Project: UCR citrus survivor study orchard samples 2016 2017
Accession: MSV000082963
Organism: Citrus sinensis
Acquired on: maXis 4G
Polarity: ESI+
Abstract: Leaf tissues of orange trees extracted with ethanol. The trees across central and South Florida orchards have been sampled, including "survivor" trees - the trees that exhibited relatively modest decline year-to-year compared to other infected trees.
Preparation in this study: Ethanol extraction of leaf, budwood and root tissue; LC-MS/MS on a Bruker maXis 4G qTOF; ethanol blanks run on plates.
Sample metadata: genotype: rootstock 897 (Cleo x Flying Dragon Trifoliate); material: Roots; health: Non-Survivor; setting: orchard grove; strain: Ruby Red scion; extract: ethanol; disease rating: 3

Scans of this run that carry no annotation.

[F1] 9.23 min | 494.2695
252.1742 : 100; 250.1577 : 79; 251.1633 : 21; 253.1822 : 21; 196.1132 : 19; 235.1363 : 11; 220.1093 : 11; 234.1253 : 7; 181.0897 : 4; 265.0781 : 4; 254.1792 : 4; 180.0807 : 4; 267.0999 : 4; 184.1068 : 3; 191.0718 : 3; 223.1336 : 3; 194.0952 : 3; 448.8693 : 3; 236.1336 : 3; 437.8392 : 3; 181.0446 : 2; 156.0850 : 2

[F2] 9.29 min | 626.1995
626.2000 : 100; 339.1125 : 20; 284.0578 : 10; 310.0710 : 9; 338.1023 : 9; 334.1169 : 8; 623.0468 : 8; 271.0974 : 7; 325.0923 : 7; 335.1239 : 6; 297.0593 : 6; 407.6630 : 6; 232.1015 : 5; 624.4095 : 5; 559.0362 : 5; 255.1888 : 5; 323.0739 : 5; 552.1673 : 5; 222.0914 : 5; 234.9756 : 4; 309.1044 : 4; 311.1822 : 4

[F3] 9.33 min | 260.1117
229.0499 : 100; 203.0683 : 75; 227.0663 : 61; 201.0533 : 52; 230.0556 : 40; 205.0499 : 38; 189.0555 : 36; 177.0538 : 30; 212.0795 : 28; 244.0752 : 24; 224.1337 : 23; 243.0764 : 19; 183.1273 : 17; 213.0726 : 16; 224.0766 : 16; 84.9588 : 15; 118.9660 : 15; 189.0942 : 14; 203.1825 : 14; 227.0227 : 14; 135.0426 : 13; 215.0416 : 12

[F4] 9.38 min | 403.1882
403.1917 : 100; 335.1255 : 75; 334.1169 : 70; 319.0916 : 19; 343.3661 : 16; 337.0623 : 16; 217.1572 : 15; 297.9058 : 14; 320.0869 : 14; 332.7467 : 14; 391.0024 : 14; 221.9263 : 13; 340.1160 : 13; 249.1500 : 13; 276.1379 : 12; 355.0087 : 12; 291.1023 : 11; 349.2267 : 11; 392.0526 : 11; 268.9465 : 11; 284.0507 : 11; 346.9455 : 11

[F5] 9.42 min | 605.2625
605.2637 : 100; 338.1023 : 56; 587.2496 : 28; 310.1013 : 21; 588.2552 : 12; 234.1279 : 12; 250.1560 : 10; 345.2374 : 9; 339.1072 : 9; 419.8358 : 8; 131.0032 : 7; 194.1184 : 7; 171.0223 : 7; 252.1747 : 7; 340.1129 : 7; 588.2142 : 7; 238.1501 : 7; 399.7753 : 7; 349.1473 : 6; 546.8201 : 6; 361.2047 : 6; 244.9086 : 6

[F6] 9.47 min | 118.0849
118.0863 : 100; 76.9319 : 5; 94.9430 : 4

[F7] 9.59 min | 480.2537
252.1744 : 100; 424.1902 : 73; 196.1117 : 45; 480.2549 : 45; 181.0888 : 29; 253.1758 : 21; 425.1931 : 18; 213.0547 : 18; 184.1115 : 17; 197.1181 : 14; 241.0869 : 11; 182.0973 : 10; 318.2253 : 8; 302.0806 : 7; 319.2274 : 6; 251.0658 : 6; 234.1301 : 6; 180.0835 : 6; 356.1327 : 5; 253.0879 : 5; 262.1616 : 5; 195.1051 : 5

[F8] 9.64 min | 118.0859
118.0847 : 100; 76.9331 : 9

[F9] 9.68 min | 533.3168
250.1579 : 100; 251.1620 : 25; 234.1289 : 11; 235.1347 : 10; 220.1109 : 10; 205.0867 : 3; 445.2539 : 2; 194.0999 : 2; 168.0836 : 2; 204.0823 : 2; 207.1008 : 2; 318.1493 : 2

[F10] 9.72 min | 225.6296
205.1165 : 100; 214.1228 : 94; 196.1106 : 40; 180.0143 : 28; 185.0223 : 20; 221.1486 : 16; 95.0868 : 14; 202.0656 : 13; 111.0185 : 12; 206.1214 : 12; 165.1079 : 11; 101.9529 : 11; 135.1034 : 10; 141.9860 : 10; 179.0032 : 10; 191.1205 : 10; 144.0543 : 10; 147.1185 : 10; 146.9895 : 10; 203.1335 : 9; 105.0385 : 9; 211.0703 : 9

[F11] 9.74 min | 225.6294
205.1170 : 100; 196.1134 : 69; 214.1227 : 64; 212.1530 : 24; 182.1180 : 21; 146.9963 : 17; 205.0167 : 15; 109.0667 : 13; 109.0951 : 12; 161.0101 : 11; 223.1113 : 11; 81.0703 : 11; 152.9867 : 11; 134.0919 : 11; 150.0101 : 10; 174.1187 : 10; 193.0265 : 10; 206.9931 : 10; 155.1066 : 10; 184.9841 : 10; 216.1703 : 10; 137.0975 : 9

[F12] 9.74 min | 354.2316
354.2325 : 100; 335.2528 : 7; 331.3091 : 7; 196.1144 : 6; 205.1010 : 6; 110.9740 : 6; 83.0859 : 6; 317.2467 : 5; 289.2534 : 5; 183.1009 : 5; 169.0453 : 4; 139.0518 : 4; 203.1361 : 4; 349.2024 : 4; 117.0741 : 3; 121.0626 : 3; 188.1158 : 3; 331.0467 : 3; 143.0864 : 3; 81.0565 : 3; 219.0653 : 3; 301.1317 : 3

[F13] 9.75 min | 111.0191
106.0143 : 100; 88.0030 : 40; 97.0093 : 33; 109.0194 : 28; 96.0110 : 24; 98.0048 : 22; 100.0349 : 12; 78.9982 : 10

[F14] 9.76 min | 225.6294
205.1180 : 100; 214.1214 : 50; 203.8807 : 18; 137.9703 : 16; 142.9812 : 16; 161.9675 : 16; 183.9366 : 16; 187.1072 : 16; 216.8469 : 14; 160.9332 : 14; 171.0470 : 14; 189.1707 : 14; 167.1144 : 13; 142.0517 : 12; 184.9930 : 12; 212.8202 : 12; 138.9651 : 12; 191.1227 : 11; 156.9832 : 11; 181.9423 : 11; 205.0832 : 11; 213.0482 : 11

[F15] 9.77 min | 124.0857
124.0862 : 100; 84.9574 : 7

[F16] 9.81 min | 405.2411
189.0520 : 100; 405.2398 : 93; 255.1033 : 80; 269.1142 : 73; 163.1470 : 45; 243.1009 : 38; 229.0853 : 37; 131.0493 : 33; 257.1124 : 27; 297.1436 : 21; 283.1293 : 21; 361.0782 : 20; 199.0389 : 20; 232.8595 : 19; 161.0157 : 16; 175.0389 : 16; 81.0684 : 16; 337.1982 : 16; 188.7807 : 14; 180.9052 : 14; 403.1615 : 14; 323.1601 : 14

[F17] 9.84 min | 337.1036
337.1043 : 100; 191.9397 : 10; 203.1701 : 10; 310.8500 : 9; 289.2516 : 8; 303.1916 : 8; 190.9970 : 8; 305.7385 : 8; 315.1006 : 8; 277.0694 : 8; 330.8690 : 7; 312.9211 : 6; 230.9333 : 5; 325.0688 : 5; 326.9198 : 5; 298.1622 : 5; 308.9082 : 5; 307.0721 : 5; 310.9002 : 4

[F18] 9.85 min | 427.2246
427.2239 : 100; 82.9475 : 6; 148.0310 : 5; 251.8725 : 5; 166.9828 : 4; 305.0751 : 4; 309.1598 : 4; 381.2023 : 4; 197.0775 : 4; 394.1755 : 4; 250.1610 : 4; 189.0929 : 3; 240.1142 : 3; 361.0544 : 3; 405.0230 : 3; 232.1749 : 3; 243.1066 : 3; 261.1779 : 3; 280.0641 : 3; 330.0307 : 3; 380.8678 : 3; 266.8500 : 3

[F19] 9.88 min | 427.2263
427.2247 : 100; 250.1575 : 22; 284.0524 : 14; 367.2888 : 11; 214.0684 : 10; 386.9842 : 10; 311.9021 : 9; 296.0997 : 9; 133.1001 : 8; 251.9751 : 8; 358.8736 : 8; 368.8745 : 8; 118.9588 : 8; 264.8664 : 8; 322.1804 : 8; 382.9548 : 8; 403.7191 : 8; 211.1217 : 8; 296.0674 : 7; 382.1996 : 7; 261.1365 : 7; 278.1494 : 7

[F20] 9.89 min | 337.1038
337.1032 : 100; 294.1350 : 12; 308.9156 : 11; 334.1971 : 10; 289.9898 : 10; 304.0510 : 10; 318.6962 : 10; 213.0466 : 9; 212.9146 : 8; 250.1610 : 8; 306.9122 : 8; 331.2054 : 8; 174.1339 : 7; 235.0666 : 7; 243.0995 : 7; 267.1481 : 7; 290.8788 : 7; 335.2470 : 7; 272.8801 : 7; 326.9304 : 6; 270.9263 : 6; 317.2512 : 6

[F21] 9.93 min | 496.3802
496.3770 : 100; 353.2864 : 13; 437.3329 : 11; 85.0643 : 10; 251.1596 : 9; 202.1685 : 8; 133.1013 : 7; 250.1570 : 7; 173.1352 : 7; 177.1258 : 7; 344.9536 : 6; 145.1027 : 6; 100.0733 : 6; 227.1807 : 6; 283.7173 : 6; 452.3435 : 5; 475.7351 : 5; 252.1758 : 5; 453.9355 : 5; 134.0905 : 5; 158.1280 : 5; 455.3231 : 5

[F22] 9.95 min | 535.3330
252.1736 : 100; 253.1789 : 22; 196.1101 : 21; 535.3326 : 9; 181.0874 : 9; 180.0790 : 5; 250.1572 : 5; 197.1143 : 4; 168.0813 : 3; 184.1128 : 3; 447.2779 : 3; 254.1744 : 3; 252.1137 : 3; 533.3168 : 3; 477.3383 : 2; 167.0736 : 2

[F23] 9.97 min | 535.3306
252.1742 : 100; 196.1110 : 19; 253.1763 : 18; 181.0877 : 9; 535.3351 : 6; 447.2769 : 4; 180.0799 : 3; 168.0822 : 2

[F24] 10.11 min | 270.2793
270.2818 : 100; 228.1399 : 61; 205.1163 : 16; 163.1384 : 13; 252.1620 : 13; 220.1310 : 12; 149.0140 : 11; 183.1227 : 9; 181.0826 : 8; 219.1297 : 8; 213.1500 : 8; 228.0960 : 8; 254.2498 : 8; 245.0157 : 7; 112.9906 : 6; 125.0203 : 6; 214.1216 : 5; 176.0481 : 5

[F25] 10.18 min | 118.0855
118.0842 : 100; 94.9408 : 9; 104.9389 : 8; 76.9319 : 6; 97.0095 : 6

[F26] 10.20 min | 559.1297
559.1310 : 100; 373.0949 : 5; 225.0485 : 4; 227.0366 : 3; 372.1033 : 3; 374.1033 : 3; 300.0726 : 2; 210.8833 : 2; 299.0331 : 2; 354.9902 : 1; 208.0334 : 1; 223.0649 : 1; 182.0931 : 1; 209.0113 : 1; 371.1041 : 1; 372.1727 : 1; 394.6661 : 1; 401.2951 : 1; 229.0875 : 1; 376.0682 : 1; 545.2614 : 1; 557.2934 : 1

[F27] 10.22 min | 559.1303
559.1307 : 100; 373.1041 : 3; 225.0424 : 3; 227.0385 : 2; 374.0949 : 2; 557.4455 : 2; 226.0476 : 1; 223.0568 : 1; 301.0620 : 1; 355.0702 : 1; 371.0900 : 1; 515.1931 : 1; 112.0237 : 1; 357.0654 : 1; 375.0880 : 1; 224.0628 : 1; 373.0612 : 1; 382.8121 : 1; 395.8664 : 1; 513.1838 : 1; 529.4865 : 1; 458.2474 : 1

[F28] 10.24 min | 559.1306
559.1302 : 100; 373.1003 : 7; 557.4426 : 7; 515.1937 : 7; 516.2104 : 3; 277.9326 : 3; 541.7535 : 3; 251.0742 : 3; 267.8908 : 3; 557.3116 : 3; 442.9579 : 3; 95.0812 : 2; 359.2476 : 2; 372.0762 : 2; 448.2049 : 2; 302.9147 : 2; 331.2207 : 2; 278.9379 : 2; 506.1348 : 2; 122.1225 : 2; 245.1633 : 2; 280.1480 : 2

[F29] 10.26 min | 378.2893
378.2910 : 100; 359.2501 : 38; 112.0275 : 30; 245.1616 : 24; 359.3045 : 23; 307.2351 : 19; 131.0027 : 16; 233.0878 : 15; 224.0526 : 14; 339.1894 : 14; 323.2345 : 12; 208.1389 : 12; 267.2653 : 11; 359.1976 : 11; 215.1129 : 11; 199.0271 : 10; 242.0643 : 10; 341.2127 : 10; 340.3245 : 10; 121.0382 : 9; 153.0211 : 9; 256.9691 : 9

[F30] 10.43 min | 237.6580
226.1494 : 100; 217.1452 : 60; 130.9987 : 51; 149.0137 : 45; 98.9764 : 15; 83.0810 : 15; 192.0539 : 15; 208.1406 : 14; 167.0186 : 13; 151.1520 : 11; 150.0197 : 11; 168.0274 : 10; 185.0110 : 10; 150.1059 : 10; 120.9235 : 10; 119.0029 : 9; 172.0259 : 9; 191.0342 : 6; 210.9212 : 6

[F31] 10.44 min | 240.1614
226.1494 : 100; 149.0104 : 72; 217.1473 : 49; 167.0202 : 32; 131.0029 : 31; 85.1014 : 12; 174.9012 : 10; 153.0034 : 9; 109.1036 : 9; 130.9779 : 8; 209.1261 : 8; 217.9269 : 8; 83.0835 : 7; 96.0777 : 7; 109.0934 : 7; 163.0366 : 7; 189.0596 : 7; 151.0061 : 7; 185.0290 : 7; 220.0260 : 7; 81.0681 : 6; 157.8738 : 6

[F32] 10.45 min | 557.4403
378.2904 : 100; 378.8004 : 23; 245.1575 : 21; 359.2484 : 18; 557.4415 : 17; 515.1916 : 17; 379.2954 : 16; 223.0502 : 12; 398.8078 : 12; 415.2805 : 11; 555.2161 : 11; 517.1745 : 9; 387.2934 : 9; 399.3008 : 8; 423.1045 : 8; 508.2189 : 8; 310.1027 : 7; 497.1769 : 7; 342.2458 : 7; 360.2488 : 7; 480.2857 : 7; 217.1532 : 7

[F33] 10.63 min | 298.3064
256.2635 : 100; 298.3077 : 30; 257.2678 : 25; 256.9041 : 6; 257.9494 : 5; 175.0392 : 5; 85.0986 : 5; 296.3024 : 4; 150.1326 : 4; 203.8857 : 4; 208.9414 : 4; 255.2888 : 4; 116.9698 : 4; 185.1559 : 3; 251.9426 : 3; 213.0491 : 3; 228.8990 : 3; 103.0932 : 3; 127.8845 : 3; 142.1529 : 3; 184.8916 : 3; 218.0516 : 3

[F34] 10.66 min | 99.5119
99.5117 : 100; 88.0010 : 12; 81.3233 : 9

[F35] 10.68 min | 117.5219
84.0098 : 100; 76.9320 : 51; 89.9485 : 49; 94.9419 : 43

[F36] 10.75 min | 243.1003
211.0745 : 100; 189.0578 : 83; 131.0478 : 47; 179.9809 : 43; 228.0675 : 38; 80.9928 : 37; 178.9665 : 37; 116.0538 : 35; 145.0628 : 32; 209.1417 : 31; 213.0520 : 30; 162.9059 : 28; 169.0918 : 26; 184.0889 : 26; 203.0687 : 23; 236.8820 : 23; 135.9927 : 22; 212.0858 : 22; 152.0602 : 21; 201.0586 : 20; 187.0401 : 16; 220.2111 : 16

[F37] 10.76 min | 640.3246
640.3253 : 100; 396.2531 : 57; 166.0480 : 53; 203.0681 : 28; 328.1884 : 18; 397.2628 : 15; 163.1488 : 13; 121.0260 : 12; 150.0533 : 9; 284.1657 : 8; 175.0362 : 7; 329.1984 : 6; 167.0519 : 5; 234.1087 : 5; 204.0793 : 4; 245.0813 : 4; 638.2714 : 4; 122.0533 : 4; 215.0665 : 3; 266.1416 : 3; 331.0453 : 3; 591.7437 : 3

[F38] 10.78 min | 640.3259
166.0488 : 100; 396.2493 : 77; 640.3253 : 69; 203.0716 : 56; 328.1918 : 39; 175.0405 : 26; 167.0493 : 23; 121.0274 : 23; 397.2559 : 21; 105.0713 : 13; 206.1540 : 12; 234.1133 : 11; 322.8974 : 10; 196.1146 : 9; 235.1138 : 9; 405.3037 : 8; 165.1553 : 8; 351.3553 : 7; 371.0802 : 7; 470.2244 : 7; 161.1306 : 7; 187.0362 : 7

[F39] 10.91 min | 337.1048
337.1036 : 100; 231.8382 : 16; 228.8610 : 8; 220.7930 : 8; 170.0860 : 8; 243.0992 : 8; 157.8977 : 7; 238.8904 : 7; 275.9122 : 6; 209.0116 : 5; 252.8958 : 5; 220.9661 : 4

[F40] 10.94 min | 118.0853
118.0861 : 100; 76.9313 : 18

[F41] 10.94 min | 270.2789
270.2814 : 100; 239.9302 : 17; 252.0810 : 13; 184.8942 : 8; 195.9589 : 8; 203.9308 : 8; 248.0341 : 7; 265.2357 : 7; 216.9005 : 6

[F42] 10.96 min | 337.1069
337.1051 : 100; 271.0682 : 16; 323.1767 : 15; 319.3239 : 14; 276.8798 : 13; 268.2551 : 13; 153.0435 : 12; 115.9625 : 11; 191.9725 : 10; 335.0347 : 10; 317.0271 : 9; 319.2552 : 9; 333.8346 : 9; 335.1826 : 9; 185.0589 : 8; 246.9665 : 6

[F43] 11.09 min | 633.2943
587.2523 : 100; 633.2940 : 96; 338.1020 : 52; 310.1063 : 47; 588.2565 : 45; 339.1051 : 21; 340.1132 : 19; 250.1548 : 18; 255.0489 : 11; 311.1106 : 10; 233.1166 : 10; 503.1964 : 8; 232.1147 : 8; 218.0957 : 7; 235.1383 : 7; 324.0860 : 7; 248.1362 : 6; 251.1560 : 6; 589.2568 : 5; 180.0840 : 5; 201.1437 : 5; 557.2090 : 5

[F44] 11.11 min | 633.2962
633.2932 : 100; 587.2525 : 84; 338.1044 : 77; 310.1084 : 49; 588.2512 : 32; 250.1585 : 23; 339.1076 : 15; 340.1173 : 11; 390.1334 : 11; 338.0704 : 10; 251.1624 : 9; 233.1207 : 7; 242.0510 : 6; 341.1278 : 5; 589.2572 : 4; 325.0973 : 4; 280.0634 : 4; 234.1310 : 4; 248.1379 : 4; 250.1225 : 4; 590.2715 : 3; 308.0829 : 3

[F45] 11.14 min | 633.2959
633.2968 : 100; 338.1028 : 81; 587.2547 : 58; 310.1084 : 38; 250.1598 : 21; 588.2593 : 18; 311.1085 : 9; 339.1048 : 8; 340.1152 : 6; 234.1281 : 6; 589.2597 : 4; 251.1635 : 4; 390.1356 : 4; 310.0719 : 3; 590.2734 : 3; 324.1205 : 3; 248.1421 : 3; 249.1514 : 3; 233.1220 : 2; 218.0975 : 2; 503.1919 : 2; 558.2117 : 2

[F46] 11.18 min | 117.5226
75.9337 : 100; 93.9564 : 100; 112.9538 : 78

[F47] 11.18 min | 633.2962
338.1017 : 100; 633.2979 : 85; 589.2717 : 59; 587.2524 : 41; 310.1057 : 38; 339.1060 : 26; 590.2795 : 22; 340.1199 : 15; 250.1601 : 15; 310.0679 : 12; 588.2583 : 11; 194.0964 : 11; 252.1769 : 10; 311.1116 : 8; 234.1277 : 7; 182.0994 : 6; 251.1594 : 6; 390.1284 : 6; 233.0957 : 6; 591.2938 : 6; 196.1122 : 5; 195.1036 : 5

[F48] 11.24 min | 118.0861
118.0854 : 100; 76.9325 : 4

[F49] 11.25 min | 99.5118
97.0066 : 100; 87.9998 : 35; 92.9435 : 33; 82.0629 : 32; 88.0221 : 28

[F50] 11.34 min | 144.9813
121.9650 : 100; 144.9806 : 24

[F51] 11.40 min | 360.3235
360.3272 : 100; 133.1033 : 15; 339.0257 : 12; 123.0856 : 9; 188.9971 : 9; 334.8720 : 9; 115.9632 : 8; 288.9084 : 8; 226.9469 : 8; 87.0453 : 8; 198.0414 : 6; 308.7680 : 6; 276.8799 : 5

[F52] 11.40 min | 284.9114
279.9064 : 100; 233.8992 : 92; 244.0636 : 88; 230.8953 : 82; 246.9074 : 80; 259.8917 : 75; 115.9630 : 69; 125.0855 : 69; 226.9024 : 67; 266.2888 : 67; 218.0769 : 65; 241.8871 : 65; 217.8852 : 63; 169.1606 : 61; 256.8881 : 61; 283.2246 : 61; 168.9775 : 59; 186.0909 : 59; 251.9051 : 57; 245.9121 : 55; 282.8818 : 53; 177.0219 : 51

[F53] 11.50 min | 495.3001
495.3029 : 100; 220.1178 : 8; 107.9661 : 7; 143.9567 : 7; 442.8138 : 6; 162.8894 : 6; 251.0654 : 6; 284.8176 : 6; 450.2466 : 6; 288.8035 : 6; 400.8062 : 6; 453.7842 : 5; 332.8925 : 5; 406.7435 : 5; 249.1176 : 5; 271.3148 : 5; 456.7709 : 5; 493.2974 : 5; 493.3340 : 5; 202.8985 : 5; 220.0967 : 5; 250.1558 : 5

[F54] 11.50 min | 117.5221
116.0182 : 100; 76.9247 : 82

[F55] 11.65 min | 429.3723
429.3753 : 100; 394.7472 : 22; 395.2421 : 19; 385.7390 : 14; 386.7389 : 11; 135.0804 : 10; 396.2430 : 9; 396.7480 : 9; 395.7387 : 8; 392.6590 : 7; 387.2434 : 7; 167.0381 : 7; 223.1025 : 6; 355.2958 : 6; 91.0383 : 6; 161.1306 : 6; 158.0063 : 5; 388.7718 : 5; 194.1505 : 5; 394.3460 : 5; 190.0066 : 5; 257.0327 : 5

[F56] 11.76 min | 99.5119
97.0085 : 100; 99.5124 : 82; 98.0011 : 42

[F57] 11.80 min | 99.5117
97.0089 : 100; 97.0254 : 32; 88.0060 : 16; 92.9486 : 16

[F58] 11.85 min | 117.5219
74.9379 : 100

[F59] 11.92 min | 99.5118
97.0087 : 100; 98.0066 : 25; 88.0026 : 10

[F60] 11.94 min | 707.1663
707.1658 : 100; 87.0433 : 10; 373.0925 : 8; 360.0221 : 6; 223.0598 : 6; 591.2516 : 6; 269.9770 : 5; 670.6306 : 5; 421.0022 : 5; 174.1049 : 5; 355.0931 : 5; 275.0610 : 5; 175.1389 : 4; 298.0783 : 4; 90.9731 : 4; 268.0312 : 4; 599.3825 : 4; 124.1143 : 4; 133.0976 : 4; 247.2286 : 4; 362.8291 : 4; 398.2692 : 4

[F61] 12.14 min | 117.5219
76.9309 : 100

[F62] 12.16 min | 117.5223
115.5232 : 100; 109.0145 : 76

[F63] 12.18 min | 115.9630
115.9635 : 100; 91.9544 : 9
